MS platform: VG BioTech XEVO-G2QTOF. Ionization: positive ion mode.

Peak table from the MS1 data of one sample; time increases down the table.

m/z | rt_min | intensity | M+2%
159.965 | 0.06 | 4.3e2 | -
113.963 | 0.10 | 6.6e2 | -
182.985 | 0.11 | 4.5e2 | -
163.940 | 0.13 | 4.2e2 | -
130.968 | 0.15 | 8.1e2 | -
182.985 | 0.17 | 4.4e2 | -
186.956 | 0.17 | 8.8e2 | -
186.955 | 0.21 | 7.8e2 | -
113.963 | 0.25 | 4.8e2 | -
143.961 | 0.29 | 4.1e2 | -
182.984 | 0.32 | 4.6e2 | -
118.942 | 0.32 | 4.3e2 | -
163.938 | 0.36 | 3.8e2 | -
158.002 | 0.37 | 4.2e2 | -
159.965 | 0.39 | 3.7e2 | -
182.987 | 0.39 | 6.0e2 | -
118.943 | 0.41 | 3.8e2 | -
135.945 | 0.42 | 7.7e2 | -
182.985 | 0.42 | 4.3e2 | -
159.965 | 0.43 | 3.9e2 | -
142.961 | 0.45 | 3.8e2 | -
143.958 | 0.46 | 3.9e2 | -
163.940 | 0.48 | 4.8e2 | -
143.960 | 0.51 | 4.3e2 | -
118.944 | 0.51 | 3.8e2 | -
182.985 | 0.53 | 3.8e2 | -
113.963 | 0.56 | 3.8e2 | -
113.964 | 0.57 | 5.2e2 | -
182.987 | 0.61 | 3.8e2 | -
182.984 | 0.65 | 4.1e2 | -
158.002 | 0.66 | 5.0e2 | -
186.956 | 0.67 | 8.8e2 | -
143.959 | 0.67 | 4.0e2 | -
145.929 | 0.69 | 3.8e2 | -
153.031 | 0.70 | 5.5e2 | -
82.013 | 0.72 | 5.4e2 | -
265.012 | 0.72 | 3.8e2 | -
269.949 | 0.72 | 8.6e2 | -
82.537 | 0.73 | 5.8e2 | -
411.922 | 0.73 | 5.3e2 | -
640.883 | 0.73 | 1.1e3 | -
270.946 | 0.73 | 1.1e3 | -
641.878 | 0.73 | 6.3e2 | -
219.985 | 0.73 | 4.1e2 | -
410.924 | 0.73 | 9.7e2 | -
243.996 | 0.73 | 5.3e2 | -
243.001 | 0.73 | 3.8e2 | -
638.884 | 0.73 | 1.0e3 | -
286.958 | 0.73 | 7.9e2 | -
265.017 | 0.73 | 5.8e2 | -
296.938 | 0.73 | 5.4e2 | -
314.954 | 0.73 | 4.9e2 | -
220.982 | 0.73 | 4.8e2 | -
73.532 | 0.73 | 6.6e2 | -
642.881 | 0.73 | 6.3e2 | -
107.001 | 0.73 | 4.1e2 | -
412.924 | 0.74 | 7.5e2 | -
296.943 | 0.74 | 6.4e2 | -
255.939 | 0.74 | 4.1e2 | -
639.887 | 0.74 | 1.1e3 | -
226.987 | 0.74 | 9.0e2 | -
116.985 | 0.74 | 6.0e2 | -
383.930 | 0.74 | 1.1e3 | -
134.996 | 0.74 | 7.5e2 | -
88.990 | 0.74 | 5.2e2 | -
115.988 | 0.74 | 4.5e2 | -
272.943 | 0.74 | 4.3e2 | -
641.886 | 0.74 | 9.2e2 | -
227.986 | 0.74 | 5.9e2 | -
413.872 | 0.74 | 5.1e2 | -
68.981 | 0.74 | 6.4e2 | -
82.015 | 0.74 | 4.9e2 | -
526.902 | 0.74 | 4.6e2 | -
524.905 | 0.74 | 4.6e2 | -
66.018 | 0.74 | 4.3e2 | -
94.044 | 0.75 | 9.7e2 | -
411.929 | 0.75 | 3.7e2 | -
265.012 | 0.75 | 5.2e2 | -
87.993 | 0.75 | 4.7e2 | -
286.956 | 0.75 | 6.5e2 | -
385.922 | 0.75 | 4.9e2 | -
157.013 | 0.75 | 4.0e2 | -
203.968 | 0.75 | 5.0e2 | -
82.537 | 0.76 | 5.0e2 | -
383.928 | 0.76 | 9.2e2 | -
149.952 | 0.76 | 4.7e2 | -
140.962 | 0.76 | 4.0e2 | -
226.990 | 0.76 | 5.0e2 | -
158.960 | 0.76 | 6.0e2 | -
68.983 | 0.76 | 4.0e2 | -
639.893 | 0.77 | 5.2e2 | -
314.952 | 0.77 | 3.9e2 | -
269.950 | 0.77 | 5.9e2 | -
242.000 | 0.77 | 5.6e2 | -
350.885 | 0.78 | 9.4e2 | -
602.767 | 0.78 | 4.4e2 | -
324.861 | 0.79 | 8.0e2 | -
742.663 | 0.79 | 4.0e2 | -
572.751 | 0.79 | 8.7e2 | -
656.705 | 0.79 | 8.6e2 | -
658.721 | 0.79 | 4.2e2 | -
604.772 | 0.79 | 4.0e2 | -
374.809 | 0.79 | 5.9e2 | -
336.843 | 0.79 | 4.2e2 | -
574.748 | 0.79 | 5.4e2 | -
742.676 | 0.79 | 4.5e2 | -
908.589 | 0.79 | 3.7e2 | -
880.600 | 0.80 | 4.4e2 | -
658.702 | 0.80 | 4.3e2 | -
210.883 | 0.80 | 5.2e2 | -
910.592 | 0.80 | 4.1e2 | -
712.645 | 0.80 | 3.7e2 | -
740.672 | 0.80 | 4.2e2 | -
1047.517 | 0.80 | 4.2e2 | -
442.792 | 0.80 | 3.8e2 | -
1173.430 | 0.80 | 4.7e2 | -
710.665 | 0.80 | 1.1e3 | -
110.010 | 0.80 | 4.7e2 | -
1130.437 | 0.80 | 4.3e2 | -
1218.404 | 0.80 | 4.1e2 | -
1050.469 | 0.80 | 3.9e2 | -
1132.460 | 0.81 | 1.0e3 | -
921.555 | 0.81 | 9.5e2 | 50
1470.286 | 0.81 | 4.5e2 | -
1088.479 | 0.81 | 4.3e2 | -
1007.500 | 0.81 | 4.1e2 | -
1469.308 | 0.81 | 3.8e2 | -
459.776 | 0.81 | 8.5e2 | -
1386.362 | 0.81 | 4.0e2 | -
274.873 | 0.81 | 3.8e2 | -
1384.343 | 0.81 | 9.8e2 | -
882.571 | 0.81 | 6.4e2 | -
1131.438 | 0.81 | 6.3e2 | -
1258.416 | 0.81 | 6.1e2 | -
1342.357 | 0.81 | 5.7e2 | -
1090.494 | 0.81 | 4.2e2 | -
1341.358 | 0.81 | 3.9e2 | -
1215.420 | 0.82 | 9.7e2 | -
1214.422 | 0.82 | 6.9e2 | -
1090.980 | 0.82 | 4.1e2 | -
965.537 | 0.82 | 9.9e2 | -
1173.445 | 0.82 | 9.3e2 | -
207.888 | 0.82 | 8.2e2 | -
1298.382 | 0.82 | 6.1e2 | -
1004.513 | 0.82 | 5.4e2 | -
920.557 | 0.82 | 4.4e2 | -
1134.480 | 0.82 | 3.7e2 | -
1089.489 | 0.82 | 7.9e2 | -
1468.301 | 0.82 | 7.0e2 | -
1300.352 | 0.82 | 6.2e2 | -
1470.305 | 0.82 | 5.2e2 | 30
1385.329 | 0.82 | 4.9e2 | 52
630.697 | 0.82 | 4.5e2 | -
526.763 | 0.82 | 4.2e2 | -
1426.300 | 0.82 | 3.9e2 | -
1383.341 | 0.82 | 7.2e2 | -
1091.477 | 0.82 | 6.7e2 | -
1301.371 | 0.82 | 5.8e2 | -
798.624 | 0.82 | 5.7e2 | -
714.645 | 0.82 | 3.8e2 | -
376.807 | 0.82 | 1.0e3 | -
879.577 | 0.82 | 7.3e2 | -
966.536 | 0.82 | 6.7e2 | -
1134.449 | 0.82 | 6.0e2 | -
1257.406 | 0.82 | 5.8e2 | -
1298.362 | 0.82 | 5.3e2 | -
1382.355 | 0.82 | 4.2e2 | -
1175.447 | 0.83 | 7.8e2 | -
1050.489 | 0.83 | 6.4e2 | -
1133.475 | 0.83 | 6.2e2 | -
1215.404 | 0.83 | 6.1e2 | -
922.568 | 0.83 | 5.8e2 | -
1173.464 | 0.83 | 5.2e2 | -
548.716 | 0.83 | 3.8e2 | -
1218.399 | 0.83 | 5.5e2 | -
1382.329 | 0.83 | 4.8e2 | -
210.881 | 0.83 | 5.8e2 | -
548.701 | 0.83 | 6.5e2 | -
881.584 | 0.83 | 6.1e2 | -
632.659 | 0.83 | 5.7e2 | -
798.607 | 0.83 | 4.9e2 | -
543.729 | 0.83 | 8.1e2 | -
1005.505 | 0.83 | 6.6e2 | -
517.803 | 0.84 | 4.2e2 | -
418.734 | 0.84 | 4.1e2 | -
265.921 | 0.84 | 5.8e2 | -
464.735 | 0.84 | 5.3e2 | -
601.771 | 0.84 | 4.8e2 | -
265.915 | 0.84 | 4.8e2 | -
534.718 | 0.84 | 4.3e2 | -
517.815 | 0.84 | 3.8e2 | -
499.795 | 0.84 | 3.7e2 | -
380.776 | 0.84 | 7.7e2 | -
450.740 | 0.84 | 6.5e2 | -
349.882 | 0.84 | 6.4e2 | -
265.926 | 0.84 | 4.6e2 | -
333.890 | 0.84 | 5.2e2 | -
331.874 | 0.85 | 7.2e2 | -
306.949 | 0.85 | 6.5e2 | -
524.670 | 0.85 | 5.2e2 | -
